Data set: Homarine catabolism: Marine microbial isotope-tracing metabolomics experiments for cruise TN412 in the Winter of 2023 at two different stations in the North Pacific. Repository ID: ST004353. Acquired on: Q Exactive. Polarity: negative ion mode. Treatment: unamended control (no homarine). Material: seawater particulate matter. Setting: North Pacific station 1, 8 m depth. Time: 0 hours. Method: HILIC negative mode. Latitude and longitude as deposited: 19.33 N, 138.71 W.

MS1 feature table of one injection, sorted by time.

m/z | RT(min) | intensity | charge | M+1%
132.029 | 13.02 | 1.7e5 | - | -
122.035 | 13.02 | 8.8e4 | - | -
300.924 | 13.04 | 6.0e4 | - | -
137.046 | 13.07 | 6.0e4 | - | -
169.051 | 13.07 | 5.8e4 | - | -
61.001 | 13.08 | 4.0e5 | - | -
61.017 | 13.08 | 2.0e5 | - | -
256.424 | 13.08 | 5.7e4 | - | -
190.974 | 13.10 | 4.9e5 | - | -
90.970 | 13.10 | 4.2e5 | - | -
214.080 | 13.10 | 1.1e5 | - | -
183.067 | 13.10 | 6.8e4 | - | -
228.089 | 13.10 | 6.7e4 | - | -
61.027 | 13.10 | 6.4e4 | - | -
164.082 | 13.10 | 6.4e4 | - | -
188.057 | 13.10 | 6.3e4 | - | -
115.014 | 13.10 | 4.5e4 | - | -
136.051 | 13.11 | 5.5e5 | - | -
121.051 | 13.11 | 5.3e5 | 1 | 7
131.035 | 13.11 | 5.2e5 | - | -
148.051 | 13.11 | 5.2e5 | - | -
163.062 | 13.11 | 4.7e5 | 1 | 10
82.029 | 13.11 | 4.4e5 | - | -
130.040 | 13.11 | 4.3e5 | - | -
134.035 | 13.11 | 4.2e5 | - | -
82.040 | 13.11 | 4.2e5 | - | -
123.055 | 13.11 | 4.2e5 | - | -
118.040 | 13.11 | 4.2e5 | - | -
133.051 | 13.11 | 4.1e5 | - | -
122.035 | 13.11 | 4.1e5 | - | -
81.045 | 13.11 | 4.1e5 | - | -
95.024 | 13.11 | 3.6e5 | - | -
66.009 | 13.11 | 3.5e5 | - | -
157.051 | 13.11 | 3.4e5 | - | -
171.067 | 13.11 | 3.4e5 | 1 | 10
90.009 | 13.11 | 3.4e5 | - | -
150.066 | 13.11 | 3.3e5 | - | -
159.067 | 13.11 | 3.1e5 | - | -
124.051 | 13.11 | 3.1e5 | - | -
107.024 | 13.11 | 2.9e5 | - | -
110.035 | 13.11 | 2.8e5 | - | -
162.067 | 13.11 | 2.7e5 | - | -
175.062 | 13.11 | 2.5e5 | - | -
147.067 | 13.11 | 2.5e5 | - | -
108.019 | 13.11 | 2.5e5 | - | -
65.997 | 13.11 | 2.5e5 | - | -
121.040 | 13.11 | 2.3e5 | - | -
186.078 | 13.11 | 2.1e5 | - | -
93.008 | 13.11 | 2.1e5 | - | -
86.024 | 13.11 | 2.0e5 | - | -
189.078 | 13.11 | 1.9e5 | - | -
144.056 | 13.11 | 1.9e5 | - | -
149.046 | 13.11 | 1.8e5 | - | -
146.071 | 13.11 | 1.7e5 | - | -
177.078 | 13.11 | 1.6e5 | - | -
97.040 | 13.11 | 1.6e5 | - | -
160.051 | 13.11 | 1.5e5 | - | -
89.013 | 13.11 | 1.5e5 | - | -
67.029 | 13.11 | 1.5e5 | - | -
134.071 | 13.11 | 1.4e5 | - | -
108.056 | 13.11 | 1.4e5 | - | -
173.083 | 13.11 | 1.4e5 | - | -
172.062 | 13.11 | 1.4e5 | - | -
69.008 | 13.11 | 1.3e5 | - | -
119.024 | 13.11 | 1.3e5 | - | -
133.040 | 13.11 | 1.3e5 | - | -
202.073 | 13.11 | 1.3e5 | - | -
173.046 | 13.11 | 1.3e5 | - | -
161.046 | 13.11 | 1.3e5 | - | -
187.062 | 13.11 | 1.2e5 | - | -
119.060 | 13.11 | 1.2e5 | - | -
111.019 | 13.11 | 1.2e5 | - | -
99.019 | 13.11 | 1.1e5 | - | -
135.055 | 13.11 | 1.1e5 | - | -
190.073 | 13.11 | 1.1e5 | - | -
152.046 | 13.11 | 1.1e5 | - | -
174.067 | 13.11 | 1.1e5 | - | -
160.062 | 13.11 | 1.1e5 | - | -
164.046 | 13.11 | 1.0e5 | - | -
146.035 | 13.11 | 9.9e4 | - | -
140.046 | 13.11 | 9.6e4 | - | -
139.050 | 13.11 | 9.6e4 | - | -
213.089 | 13.11 | 9.4e4 | - | -
161.083 | 13.11 | 9.3e4 | - | -
114.019 | 13.11 | 9.2e4 | - | -
84.019 | 13.11 | 9.1e4 | - | -
135.030 | 13.11 | 9.0e4 | - | -
201.078 | 13.11 | 8.7e4 | - | -
216.089 | 13.11 | 8.6e4 | - | -
150.030 | 13.11 | 8.5e4 | - | -
174.078 | 13.11 | 8.1e4 | - | -
94.004 | 13.11 | 8.0e4 | - | -
166.061 | 13.11 | 8.0e4 | - | -
104.024 | 13.11 | 7.8e4 | - | -
142.040 | 13.11 | 7.7e4 | - | -
135.067 | 13.11 | 7.7e4 | - | -
96.008 | 13.11 | 7.7e4 | - | -
98.035 | 13.11 | 7.6e4 | - | -
191.057 | 13.11 | 7.4e4 | - | -
185.083 | 13.11 | 7.2e4 | - | -
100.039 | 13.11 | 7.2e4 | - | -
158.046 | 13.11 | 7.1e4 | - | -
79.029 | 13.11 | 7.1e4 | - | -
151.062 | 13.11 | 7.0e4 | - | -
113.035 | 13.11 | 6.8e4 | - | -
158.072 | 13.11 | 6.5e4 | - | -
205.073 | 13.11 | 6.4e4 | - | -
117.045 | 13.11 | 6.3e4 | - | -
138.030 | 13.11 | 6.1e4 | - | -
155.036 | 13.11 | 6.0e4 | - | -
76.003 | 13.11 | 5.8e4 | - | -
151.050 | 13.11 | 5.7e4 | - | -
196.062 | 13.11 | 5.7e4 | - | -
93.045 | 13.11 | 5.6e4 | - | -
204.089 | 13.11 | 5.5e4 | - | -
143.035 | 13.11 | 5.4e4 | - | -
95.060 | 13.11 | 5.2e4 | - | -
158.035 | 13.11 | 5.1e4 | - | -
237.124 | 13.11 | 5.0e4 | - | -
61.005 | 13.11 | 5.0e4 | - | -
110.024 | 13.11 | 5.0e4 | - | -
172.051 | 13.11 | 4.8e4 | - | -
154.061 | 13.11 | 4.7e4 | - | -
241.084 | 13.11 | 4.6e4 | - | -
126.030 | 13.11 | 4.5e4 | - | -
116.024 | 13.13 | 1.6e5 | - | -
96.056 | 13.13 | 1.6e5 | - | -
198.078 | 13.13 | 1.3e5 | - | -
125.035 | 13.13 | 1.2e5 | - | -
184.062 | 13.13 | 9.5e4 | - | -
120.019 | 13.13 | 8.4e4 | - | -
156.056 | 13.13 | 6.8e4 | - | -
176.082 | 13.13 | 5.4e4 | - | -
111.055 | 13.14 | 1.9e5 | - | -
138.066 | 13.14 | 1.9e5 | - | -
165.078 | 13.14 | 7.7e4 | - | -
135.982 | 13.14 | 5.2e4 | - | -
243.100 | 13.14 | 4.5e4 | - | -
193.073 | 13.16 | 4.9e4 | - | -
115.029 | 13.16 | 4.5e4 | - | -
137.035 | 13.18 | 1.1e5 | - | -
310.898 | 13.18 | 9.2e4 | - | -
203.093 | 13.18 | 7.4e4 | - | -
200.094 | 13.18 | 7.2e4 | - | -
191.093 | 13.18 | 6.7e4 | - | -
123.019 | 13.18 | 5.4e4 | - | -
178.062 | 13.18 | 5.0e4 | - | -
61.001 | 13.19 | 2.2e5 | - | -
192.972 | 13.19 | 2.1e5 | - | -
210.078 | 13.19 | 9.2e4 | - | -
162.078 | 13.19 | 7.4e4 | - | -
92.032 | 13.19 | 6.9e4 | - | -
224.094 | 13.19 | 5.5e4 | - | -
158.963 | 13.19 | 5.3e4 | - | -
230.105 | 13.19 | 5.2e4 | - | -
257.948 | 13.19 | 4.8e4 | - | -
61.036 | 13.22 | 7.0e4 | - | -
85.028 | 13.24 | 9.0e4 | - | -
75.993 | 13.25 | 4.5e5 | 1 | 7
102.055 | 13.25 | 5.1e4 | - | -
263.912 | 13.25 | 4.6e4 | - | -
129.018 | 13.27 | 8.5e4 | - | -
257.922 | 13.30 | 4.7e4 | - | -
122.035 | 13.31 | 3.7e5 | - | -
173.046 | 13.31 | 1.1e5 | - | -
141.001 | 13.31 | 7.1e4 | - | -
178.062 | 13.31 | 6.0e4 | - | -
112.039 | 13.31 | 5.6e4 | - | -
204.089 | 13.31 | 5.1e4 | - | -
274.945 | 13.31 | 4.6e4 | - | -
80.964 | 13.33 | 3.3e5 | - | -
172.976 | 13.33 | 1.1e5 | - | -
73.028 | 13.35 | 2.4e5 | - | -
91.021 | 13.35 | 1.8e5 | - | -
220.945 | 13.35 | 6.9e4 | - | -
61.003 | 13.38 | 1.0e5 | - | -
165.019 | 13.39 | 7.0e4 | - | -
256.922 | 13.41 | 7.8e4 | - | -
147.029 | 13.44 | 2.0e5 | - | -
220.938 | 13.45 | 6.4e4 | - | -
61.027 | 13.45 | 6.4e4 | - | -
254.924 | 13.47 | 5.0e4 | - | -
221.937 | 13.48 | 4.6e4 | - | -
117.091 | 13.53 | 6.1e4 | - | -
242.933 | 13.55 | 5.0e4 | - | -
311.897 | 13.61 | 8.7e4 | - | -
214.082 | 13.62 | 9.7e4 | - | -
76.990 | 13.69 | 4.4e5 | - | -
80.964 | 13.69 | 3.0e5 | - | -
61.003 | 13.70 | 7.4e4 | - | -
177.040 | 13.70 | 4.6e4 | - | -
90.970 | 13.72 | 4.1e5 | - | -
256.424 | 13.72 | 5.9e4 | - | -
61.036 | 13.72 | 5.1e4 | - | -
145.051 | 13.75 | 4.0e5 | - | -
65.013 | 13.75 | 3.9e5 | - | -
105.045 | 13.75 | 3.6e5 | - | -
92.024 | 13.75 | 3.6e5 | - | -
121.051 | 13.75 | 3.5e5 | - | -
130.040 | 13.75 | 3.4e5 | - | -
131.035 | 13.75 | 3.4e5 | - | -
120.056 | 13.75 | 3.2e5 | - | -
136.051 | 13.75 | 3.2e5 | - | -
134.035 | 13.75 | 3.1e5 | - | -
148.051 | 13.75 | 3.0e5 | - | -
68.013 | 13.75 | 3.0e5 | - | -
122.035 | 13.75 | 2.8e5 | - | -
82.029 | 13.75 | 2.7e5 | - | -
163.062 | 13.75 | 2.5e5 | - | -
90.009 | 13.75 | 2.5e5 | - | -
118.040 | 13.75 | 2.5e5 | - | -
133.051 | 13.75 | 2.4e5 | - | -
157.051 | 13.75 | 2.3e5 | - | -
82.040 | 13.75 | 2.2e5 | - | -
81.045 | 13.75 | 2.1e5 | - | -
171.067 | 13.75 | 2.0e5 | - | -
123.055 | 13.75 | 2.0e5 | - | -
147.067 | 13.75 | 1.8e5 | - | -
150.067 | 13.75 | 1.8e5 | - | -
159.067 | 13.75 | 1.8e5 | - | -
93.008 | 13.75 | 1.6e5 | - | -
66.008 | 13.75 | 1.6e5 | - | -
186.078 | 13.75 | 1.6e5 | - | -
175.062 | 13.75 | 1.5e5 | - | -
111.055 | 13.75 | 1.5e5 | - | -
162.067 | 13.75 | 1.4e5 | - | -
95.024 | 13.75 | 1.4e5 | - | -
107.024 | 13.75 | 1.4e5 | - | -
124.051 | 13.75 | 1.3e5 | - | -
110.035 | 13.75 | 1.3e5 | - | -
121.040 | 13.75 | 1.3e5 | - | -
65.997 | 13.75 | 1.2e5 | - | -
108.019 | 13.75 | 1.1e5 | - | -
172.062 | 13.75 | 1.0e5 | - | -
116.024 | 13.75 | 1.0e5 | - | -
89.013 | 13.75 | 9.9e4 | - | -
189.078 | 13.75 | 9.8e4 | - | -
111.019 | 13.75 | 9.8e4 | - | -
187.062 | 13.75 | 9.7e4 | - | -
146.072 | 13.75 | 9.5e4 | - | -
144.056 | 13.75 | 9.4e4 | - | -
119.060 | 13.75 | 9.1e4 | - | -
99.019 | 13.75 | 9.0e4 | - | -
161.046 | 13.75 | 8.8e4 | - | -
133.040 | 13.75 | 8.7e4 | - | -
119.024 | 13.75 | 8.6e4 | - | -
161.083 | 13.75 | 8.1e4 | - | -
96.056 | 13.75 | 7.9e4 | - | -
149.046 | 13.75 | 7.8e4 | - | -
67.029 | 13.75 | 7.7e4 | - | -
69.008 | 13.75 | 7.6e4 | - | -
137.035 | 13.75 | 7.6e4 | - | -
97.040 | 13.75 | 7.5e4 | - | -
173.046 | 13.75 | 7.5e4 | - | -
190.073 | 13.75 | 7.2e4 | - | -
160.051 | 13.75 | 7.1e4 | - | -
146.035 | 13.75 | 6.9e4 | - | -
177.078 | 13.75 | 6.8e4 | - | -
216.089 | 13.75 | 6.5e4 | - | -
202.073 | 13.75 | 6.4e4 | - | -
134.071 | 13.75 | 5.9e4 | - | -
120.019 | 13.75 | 5.9e4 | - | -
185.083 | 13.75 | 5.6e4 | - | -
135.055 | 13.75 | 5.6e4 | - | -
254.924 | 13.75 | 5.3e4 | - | -
156.056 | 13.75 | 5.3e4 | - | -
139.050 | 13.75 | 5.2e4 | - | -
117.019 | 13.75 | 5.2e4 | - | -
174.067 | 13.75 | 5.1e4 | - | -
96.008 | 13.75 | 4.9e4 | - | -
166.062 | 13.75 | 4.9e4 | - | -
201.078 | 13.75 | 4.8e4 | - | -
135.030 | 13.75 | 4.7e4 | - | -
135.067 | 13.75 | 4.6e4 | - | -
183.067 | 13.75 | 4.6e4 | - | -
138.066 | 13.76 | 1.1e5 | - | -
125.035 | 13.76 | 1.0e5 | - | -
108.056 | 13.76 | 7.2e4 | - | -
152.046 | 13.76 | 5.2e4 | - | -
206.952 | 13.78 | 9.9e4 | - | -
89.023 | 13.80 | 1.1e5 | - | -
256.947 | 13.83 | 8.3e4 | - | -
253.925 | 13.86 | 6.5e4 | - | -
221.943 | 13.86 | 4.8e4 | - | -
133.984 | 13.87 | 2.5e5 | - | -
312.897 | 13.87 | 5.3e4 | - | -
215.074 | 13.90 | 1.4e5 | - | -
175.024 | 13.92 | 1.7e5 | - | -
61.017 | 13.92 | 1.2e5 | - | -
255.923 | 13.92 | 8.0e4 | - | -
132.056 | 13.97 | 3.0e5 | - | -
130.040 | 13.97 | 1.7e5 | - | -
121.051 | 13.97 | 1.5e5 | - | -
90.009 | 13.97 | 1.1e5 | - | -
61.002 | 13.97 | 8.6e4 | - | -
61.006 | 13.97 | 4.8e4 | - | -
198.078 | 13.97 | 4.5e4 | - | -
146.035 | 13.97 | 4.4e4 | - | -
148.961 | 14.01 | 1.3e5 | - | -
143.107 | 14.01 | 9.7e4 | - | -
115.003 | 14.01 | 5.5e4 | - | -
103.003 | 14.03 | 1.5e5 | - | -
165.019 | 14.06 | 3.8e5 | 1 | 10
75.993 | 14.06 | 3.7e5 | - | -
191.975 | 14.06 | 2.0e5 | - | -
221.445 | 14.06 | 4.6e4 | - | -
76.990 | 14.08 | 4.4e5 | - | -
121.029 | 14.08 | 1.7e5 | - | -
80.916 | 14.08 | 8.9e4 | - | -
133.013 | 14.11 | 4.3e5 | - | -
221.439 | 14.14 | 5.3e4 | - | -
61.027 | 14.15 | 5.6e4 | - | -
92.024 | 14.17 | 4.5e5 | - | -
68.013 | 14.17 | 4.3e5 | - | -
82.029 | 14.17 | 3.3e5 | - | -
136.051 | 14.17 | 2.8e5 | - | -
148.051 | 14.17 | 2.6e5 | - | -
110.035 | 14.17 | 2.2e5 | - | -
134.035 | 14.17 | 2.1e5 | - | -
66.008 | 14.17 | 2.1e5 | - | -
107.043 | 14.17 | 2.0e5 | - | -
150.066 | 14.17 | 1.8e5 | - | -
95.024 | 14.17 | 1.8e5 | - | -
65.997 | 14.17 | 1.8e5 | - | -
124.051 | 14.17 | 1.7e5 | - | -
111.055 | 14.17 | 1.7e5 | - | -
107.024 | 14.17 | 1.5e5 | - | -
162.067 | 14.17 | 1.3e5 | - | -
144.056 | 14.17 | 1.2e5 | - | -
149.046 | 14.17 | 1.2e5 | - | -
186.078 | 14.17 | 1.1e5 | - | -
138.066 | 14.17 | 1.1e5 | - | -
177.078 | 14.17 | 9.0e4 | - | -
125.035 | 14.17 | 9.0e4 | - | -
67.029 | 14.17 | 8.4e4 | - | -
114.019 | 14.17 | 6.9e4 | - | -
96.008 | 14.17 | 4.5e4 | - | -
145.051 | 14.18 | 3.6e5 | - | -
135.055 | 14.18 | 6.0e4 | - | -
61.027 | 14.25 | 6.4e4 | - | -
254.924 | 14.25 | 4.6e4 | - | -
120.056 | 14.26 | 3.4e5 | - | -
105.045 | 14.26 | 3.3e5 | - | -
121.051 | 14.26 | 2.9e5 | - | -
131.035 | 14.26 | 2.5e5 | - | -
163.062 | 14.26 | 2.5e5 | - | -
130.040 | 14.26 | 2.4e5 | - | -
118.040 | 14.26 | 2.2e5 | - | -
90.009 | 14.26 | 2.0e5 | - | -
171.067 | 14.26 | 1.8e5 | - | -
133.051 | 14.26 | 1.7e5 | - | -
157.051 | 14.26 | 1.6e5 | - | -
175.062 | 14.26 | 1.5e5 | - | -
93.008 | 14.26 | 1.4e5 | - | -
189.078 | 14.26 | 1.1e5 | - | -
146.071 | 14.26 | 1.0e5 | - | -
96.056 | 14.26 | 9.9e4 | - | -
116.024 | 14.26 | 9.8e4 | - | -
89.013 | 14.26 | 8.8e4 | - | -
190.073 | 14.26 | 7.3e4 | - | -
183.067 | 14.26 | 7.2e4 | - | -
173.046 | 14.26 | 6.8e4 | - | -
166.062 | 14.26 | 5.6e4 | - | -
185.083 | 14.26 | 5.2e4 | - | -
174.067 | 14.26 | 5.2e4 | - | -
146.035 | 14.26 | 5.1e4 | - | -
210.078 | 14.26 | 4.9e4 | - | -
115.029 | 14.26 | 4.7e4 | - | -
82.029 | 14.28 | 2.1e5 | - | -
61.017 | 14.28 | 1.9e5 | - | -
123.055 | 14.28 | 1.7e5 | - | -
147.067 | 14.28 | 1.2e5 | - | -
172.062 | 14.28 | 7.5e4 | - | -
160.051 | 14.28 | 6.8e4 | - | -
201.078 | 14.29 | 5.3e4 | - | -
117.019 | 14.29 | 4.6e4 | - | -
61.004 | 14.35 | 5.3e4 | - | -
340.892 | 14.35 | 4.9e4 | - | -
214.082 | 14.37 | 9.3e4 | - | -
243.932 | 14.37 | 4.8e4 | - | -
65.013 | 14.39 | 4.1e5 | - | -
68.013 | 14.39 | 2.8e5 | - | -
145.051 | 14.39 | 2.7e5 | - | -
105.045 | 14.39 | 2.5e5 | - | -
136.051 | 14.39 | 2.3e5 | - | -
131.035 | 14.39 | 2.3e5 | - | -
81.045 | 14.39 | 2.0e5 | - | -
122.035 | 14.39 | 2.0e5 | - | -
163.062 | 14.39 | 1.9e5 | - | -
121.051 | 14.39 | 1.8e5 | - | -
130.040 | 14.39 | 1.8e5 | - | -
66.008 | 14.39 | 1.7e5 | - | -
110.035 | 14.39 | 1.4e5 | - | -
171.067 | 14.39 | 1.4e5 | - | -
111.055 | 14.39 | 1.4e5 | - | -
108.019 | 14.39 | 1.3e5 | - | -
157.051 | 14.39 | 1.3e5 | - | -
107.024 | 14.39 | 1.2e5 | - | -
97.040 | 14.39 | 8.8e4 | - | -
121.040 | 14.39 | 8.5e4 | - | -
